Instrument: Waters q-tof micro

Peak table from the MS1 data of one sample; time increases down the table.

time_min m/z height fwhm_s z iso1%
5.56 930.618 2.6e3 2 1 51
5.56 789.637 2.5e3 2 - -
5.56 786.643 2.2e3 1 - -
5.56 787.605 2.2e3 3 - -
5.56 866.587 2.1e3 2 - -
5.57 794.595 1.1e4 5 1 47
5.57 916.680 8.6e3 2 1 60
5.57 810.589 4.9e3 2 1 56
5.57 769.592 3.2e3 5 - -
5.57 666.579 1.6e3 2 1 43
5.57 849.634 1.5e3 2 - -
5.57 768.579 8.4e3 4 - -
5.57 568.567 6.0e3 2 1 45
5.57 878.604 3.7e3 2 - -
5.57 590.547 3.0e3 3 1 49
5.57 826.690 2.7e3 1 - -
5.57 847.654 2.4e3 2 1 74
5.57 636.558 2.2e3 2 1 43
5.57 854.667 5.7e3 5 1 59
5.57 826.637 4.6e3 1 - -
5.57 709.518 3.1e3 6 - -
5.57 693.533 2.0e3 2 1 36
5.57 938.660 1.7e3 3 1 62
5.57 785.588 1.6e3 3 - -
5.58 657.487 3.1e3 1 - -
5.58 641.514 2.2e3 3 1 55
5.58 721.499 2.0e3 3 1 60
5.58 732.558 1.5e3 2 - -
5.58 872.651 5.1e3 3 - -
5.58 758.220 2.2e3 3 - -
5.58 860.666 1.8e3 2 - -
5.58 645.486 1.7e3 2 - -
5.58 842.583 1.6e3 2 1 65
5.58 760.227 1.9e3 3 1 50
5.58 894.683 1.4e3 6 - -
5.59 810.600 3.9e3 2 - -
5.59 889.630 1.8e3 1 - -
5.59 876.677 1.8e3 2 - -
5.59 708.510 2.6e3 4 - -
5.59 790.639 1.7e3 3 - -
5.59 795.635 4.4e3 4 - -
5.59 873.657 2.4e3 3 1 43
5.59 820.594 2.1e3 1 - -
5.59 818.582 1.4e3 3 - -
5.60 892.680 8.5e3 9 1 51
5.60 777.645 8.0e3 4 1 28
5.60 722.566 2.3e3 2 - -
5.60 792.571 1.3e3 2 - -
5.60 668.522 1.8e3 4 - -
5.60 932.609 1.4e3 2 - -
5.61 846.635 9.8e3 2 1 53
5.61 812.597 9.4e3 2 - -
5.61 814.691 5.5e3 3 - -
5.61 862.612 3.5e3 2 - -
5.61 628.376 5.7e3 3 1 43
5.61 667.505 4.1e3 2 1 42
5.61 804.581 2.6e3 1 - -
5.61 630.564 1.8e3 3 - -
5.61 891.655 1.6e3 2 - -
5.61 742.530 1.5e3 3 - -
5.61 629.548 5.0e3 2 1 37
5.61 864.610 4.7e3 5 - -
5.61 813.589 4.6e3 3 1 51
5.61 651.534 3.8e3 3 1 37
5.61 812.659 3.4e3 1 - -
5.61 787.670 1.9e3 2 - -
5.61 836.547 1.8e3 5 - -
5.61 914.637 1.5e3 1 - -
5.62 890.661 2.9e3 3 1 48
5.62 836.626 2.4e3 2 - -
5.62 841.642 2.3e3 2 - -
5.62 866.653 3.3e3 1 - -
5.62 816.649 1.4e3 3 - -
5.62 804.591 3.5e3 1 1 43
5.62 830.650 2.3e3 1 - -
5.62 906.576 2.0e3 2 1 37
5.63 773.612 5.5e3 2 - -
5.63 794.647 3.7e3 2 - -
5.63 748.901 3.3e3 1 - -
5.63 1145.430 2.1e3 2 - -
5.63 789.572 1.8e3 2 - -
5.63 806.673 4.8e3 3 1 62
5.63 184.074 4.2e3 3 - -
5.63 1144.413 2.1e3 2 2 131
5.63 771.108 1.6e3 2 - -
5.64 794.640 4.4e3 2 - -
5.64 841.585 1.9e3 4 - -
5.64 893.694 1.8e3 2 - -
5.64 854.565 1.7e3 3 1 79
5.64 604.540 1.4e3 2 - -
5.64 816.581 1.3e3 4 - -
5.64 865.610 1.8e3 3 - -
5.64 918.688 1.6e3 2 - -
5.65 866.664 9.0e3 4 1 65
5.65 625.516 1.3e3 3 - -
5.65 812.593 9.3e3 3 1 48
5.65 888.648 1.8e3 3 1 58
5.65 602.546 1.5e3 2 - -
5.66 828.579 2.0e3 2 - -
5.66 562.557 1.3e3 3 1 43
